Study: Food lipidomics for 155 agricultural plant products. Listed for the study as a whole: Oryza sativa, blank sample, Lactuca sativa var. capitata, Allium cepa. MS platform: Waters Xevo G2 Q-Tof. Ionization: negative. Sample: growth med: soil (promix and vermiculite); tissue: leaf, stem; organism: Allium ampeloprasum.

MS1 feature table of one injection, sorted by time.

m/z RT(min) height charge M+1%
203.937 13.78 3.4e2 - -
106.041 13.78 3.0e2 - -
219.846 13.79 3.9e2 - -
212.897 13.79 3.1e2 - -
184.919 13.79 2.9e2 - -
189.859 13.79 1.9e2 - -
160.842 13.80 2.3e2 - -
256.952 13.80 3.6e2 - -
180.926 13.81 6.3e2 - -
278.735 13.81 3.6e2 - -
142.883 13.81 3.2e2 - -
146.962 13.81 2.5e2 - -
280.735 13.81 1.9e2 - -
137.005 13.82 2.2e2 - -
203.940 13.82 2.2e2 - -
210.949 13.82 6.3e2 - -
174.956 13.82 3.0e2 - -
162.838 13.83 4.1e2 - -
187.862 13.83 2.0e2 - -
144.883 13.83 3.9e2 - -
276.737 13.83 3.0e2 - -
221.845 13.84 5.1e2 - -
322.715 13.84 3.0e2 - -
146.938 13.84 2.4e2 - -
219.844 13.85 5.5e2 - -
106.043 13.85 2.1e2 - -
210.953 13.85 3.9e2 - -
278.734 13.85 2.5e2 - -
197.808 13.86 4.8e2 - -
184.924 13.86 2.0e2 - -
324.716 13.86 2.0e2 - -
142.883 13.87 3.0e2 - -
210.901 13.87 2.3e2 - -
136.862 13.88 5.4e2 - -
210.951 13.89 6.0e2 - -
695.464 13.89 2.2e2 - -
232.761 13.89 3.4e2 - -
169.875 13.89 3.1e2 - -
160.842 13.89 2.9e2 - -
137.011 13.90 3.7e2 - -
278.734 13.90 2.4e2 - -
132.869 13.90 5.8e2 - -
178.977 13.90 3.3e2 - -
180.839 13.91 7.6e2 - -
162.837 13.91 3.2e2 - -
197.809 13.92 2.5e2 - -
195.810 13.93 4.8e2 - -
166.906 13.93 3.0e2 - -
182.926 13.93 4.3e2 - -
210.895 13.93 2.8e2 - -
136.052 13.93 2.7e2 - -
276.740 13.94 3.6e2 - -
189.855 13.94 2.8e2 - -
174.958 13.94 2.1e2 - -
123.057 13.94 3.3e2 - -
232.765 13.94 3.6e2 - -
197.806 13.94 2.7e2 - -
106.042 13.94 2.5e2 - -
261.894 13.94 2.0e2 - -
230.767 13.96 3.8e2 - -
144.879 13.96 1.9e2 - -
162.832 13.96 3.3e2 - -
182.921 13.96 6.4e2 - -
100.934 13.97 2.2e2 - -
206.973 13.98 2.8e2 - -
178.976 13.98 2.5e2 - -
168.903 13.99 2.3e2 - -
256.957 14.00 3.4e2 - -
145.934 14.00 2.0e2 - -
322.718 14.00 3.8e2 - -
232.762 14.01 4.5e2 - -
123.053 14.01 2.2e2 - -
144.883 14.02 4.6e2 - -
160.838 14.02 4.6e2 - -
320.713 14.02 2.8e2 - -
123.059 14.02 2.7e2 - -
174.960 14.03 3.5e2 - -
162.841 14.03 2.0e2 - -
276.743 14.04 2.7e2 - -
182.920 14.04 6.4e2 - -
162.836 14.04 3.1e2 - -
195.810 14.05 5.3e2 - -
184.921 14.05 2.5e2 - -
132.870 14.05 7.8e2 - -
234.762 14.05 6.8e2 - -
320.719 14.06 3.3e2 - -
203.940 14.06 4.6e2 - -
278.742 14.06 2.5e2 - -
148.053 14.06 2.2e2 - -
106.039 14.07 4.8e2 - -
322.724 14.07 3.7e2 - -
134.038 14.07 2.0e2 - -
205.936 14.07 3.0e2 - -
166.905 14.07 2.6e2 - -
182.952 14.08 3.1e2 - -
182.920 14.08 4.4e2 - -
324.719 14.08 4.1e2 - -
187.863 14.08 2.7e2 - -
219.845 14.09 6.1e2 - -
252.999 14.09 5.0e2 - -
197.806 14.11 4.9e2 - -
206.970 14.11 3.3e2 - -
210.896 14.11 2.0e2 - -
162.839 14.12 2.4e2 - -
210.953 14.12 6.2e2 - -
234.761 14.12 3.1e2 - -
144.881 14.13 3.2e2 - -
137.009 14.13 2.9e2 - -
232.768 14.14 2.5e2 - -
100.933 14.15 2.4e2 - -
182.923 14.16 6.9e2 - -
206.971 14.17 3.3e2 - -
295.044 14.17 2.7e2 - -
137.011 14.18 3.0e2 - -
195.811 14.18 2.7e2 - -
132.868 14.18 7.7e2 - -
252.999 14.18 6.6e2 - -
160.839 14.18 2.0e2 - -
219.848 14.19 6.2e2 - -
168.902 14.19 2.9e2 - -
276.731 14.19 5.0e2 - -
221.842 14.19 3.2e2 - -
341.043 14.19 3.0e2 - -
178.979 14.19 2.5e2 - -
100.933 14.20 1.9e2 - -
136.865 14.20 5.5e2 - -
180.925 14.20 3.9e2 - -
320.713 14.21 2.2e2 - -
123.055 14.21 1.9e2 - -
187.868 14.21 5.9e2 - -
210.950 14.22 7.8e2 - -
299.001 14.22 2.0e2 - -
234.762 14.24 2.8e2 - -
324.704 14.24 2.5e2 - -
261.896 14.24 2.2e2 - -
180.840 14.24 7.6e2 - -
182.924 14.24 4.5e2 - -
174.962 14.24 2.4e2 - -
341.050 14.24 2.0e2 - -
219.844 14.24 5.1e2 - -
178.981 14.24 4.8e2 - -
232.764 14.25 2.2e2 - -
195.810 14.25 2.4e2 - -
144.882 14.25 2.3e2 - -
221.841 14.26 5.4e2 - -
187.860 14.26 4.2e2 - -
160.842 14.27 5.3e2 - -
322.716 14.27 4.4e2 - -
107.025 14.28 2.5e2 - -
182.917 14.28 5.1e2 - -
106.041 14.28 2.4e2 - -
123.056 14.28 2.2e2 - -
162.840 14.28 3.9e2 - -
232.764 14.29 2.0e2 - -
182.923 14.30 2.7e2 - -
174.956 14.30 2.1e2 - -
184.951 14.30 1.9e2 - -
276.744 14.31 2.9e2 - -
182.838 14.31 2.0e2 - -
195.810 14.31 2.6e2 - -
256.953 14.31 2.5e2 - -
320.715 14.32 3.4e2 - -
180.839 14.32 7.4e2 - -
206.971 14.33 4.1e2 - -
252.995 14.33 2.9e2 - -
141.866 14.33 2.1e2 - -
169.830 14.34 2.2e2 - -
195.812 14.35 4.0e2 - -
295.044 14.35 2.5e2 - -
322.711 14.36 4.0e2 - -
137.006 14.36 2.8e2 - -
341.049 14.36 6.8e2 - -
144.881 14.36 5.6e2 - -
256.956 14.36 3.6e2 - -
320.716 14.36 2.9e2 - -
106.039 14.37 2.3e2 - -
136.862 14.37 3.0e2 - -
252.999 14.38 2.2e2 - -
109.040 14.38 7.4e2 - -
182.922 14.39 4.6e2 - -
125.873 14.39 2.5e2 - -
162.840 14.39 5.5e2 - -
221.845 14.39 5.5e2 - -
197.812 14.39 2.2e2 - -
263.886 14.40 2.0e2 - -
178.979 14.40 3.8e2 - -
261.893 14.40 3.4e2 - -
160.841 14.40 3.0e2 - -
322.715 14.41 4.4e2 - -
234.759 14.41 2.5e2 - -
158.979 14.42 2.1e2 - -
210.947 14.43 6.9e2 - -
257.819 14.43 4.0e2 - -
107.027 14.43 3.6e2 - -
124.054 14.43 2.3e2 - -
221.839 14.44 4.7e2 - -
221.843 14.47 4.9e2 - -
257.813 14.47 2.3e2 - -
